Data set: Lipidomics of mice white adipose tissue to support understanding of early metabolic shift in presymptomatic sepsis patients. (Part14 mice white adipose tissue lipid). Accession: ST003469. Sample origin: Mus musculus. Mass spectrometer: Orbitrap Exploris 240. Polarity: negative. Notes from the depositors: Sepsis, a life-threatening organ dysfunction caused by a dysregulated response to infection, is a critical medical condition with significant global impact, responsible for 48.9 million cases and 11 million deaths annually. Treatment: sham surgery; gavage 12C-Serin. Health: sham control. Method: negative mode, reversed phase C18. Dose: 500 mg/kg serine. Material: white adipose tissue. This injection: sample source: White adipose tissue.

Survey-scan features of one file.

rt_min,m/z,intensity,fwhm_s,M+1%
7.84,283.856,8.3e4,30,-
7.84,724.291,6.1e4,14,-
7.87,862.091,2.4e5,8,72
7.87,818.547,1.0e5,14,-
7.87,842.034,7.3e4,7,58
7.88,852.063,3.5e5,7,64
7.88,843.167,2.8e5,7,73
7.88,494.106,1.3e5,84,-
7.88,1026.520,9.3e4,13,-
7.89,897.566,1.3e5,14,-
7.89,844.031,9.3e4,7,62
7.89,964.549,9.1e4,13,-
7.90,958.533,1.5e5,14,55
7.90,616.224,1.2e5,26,-
7.90,1007.148,7.1e4,7,86
7.90,834.189,6.5e4,7,80
7.91,869.165,1.2e5,8,85
7.91,924.075,9.6e4,9,-
7.91,591.348,8.1e4,6,29
7.92,743.139,2.8e5,7,-
7.92,932.104,8.3e4,8,-
7.92,922.076,8.1e4,8,90
7.92,746.138,7.1e4,7,53
7.92,833.188,6.8e4,8,-
7.92,1027.523,6.4e4,12,-
7.93,896.563,2.7e5,14,-
7.93,610.273,2.4e5,7,40
7.93,255.822,2.0e5,87,-
7.93,594.209,1.9e5,7,33
7.93,893.155,9.0e4,7,62
7.93,950.180,8.5e4,8,46
7.93,872.165,7.7e4,7,-
7.95,786.528,1.2e5,10,40
7.95,831.585,8.8e4,11,-
7.95,604.239,8.3e4,8,34
7.95,613.221,7.1e4,7,46
7.97,219.892,1.8e5,77,-
7.97,806.494,8.3e4,11,-
7.97,212.911,7.2e4,6,-
8.03,628.994,9.7e4,7,105
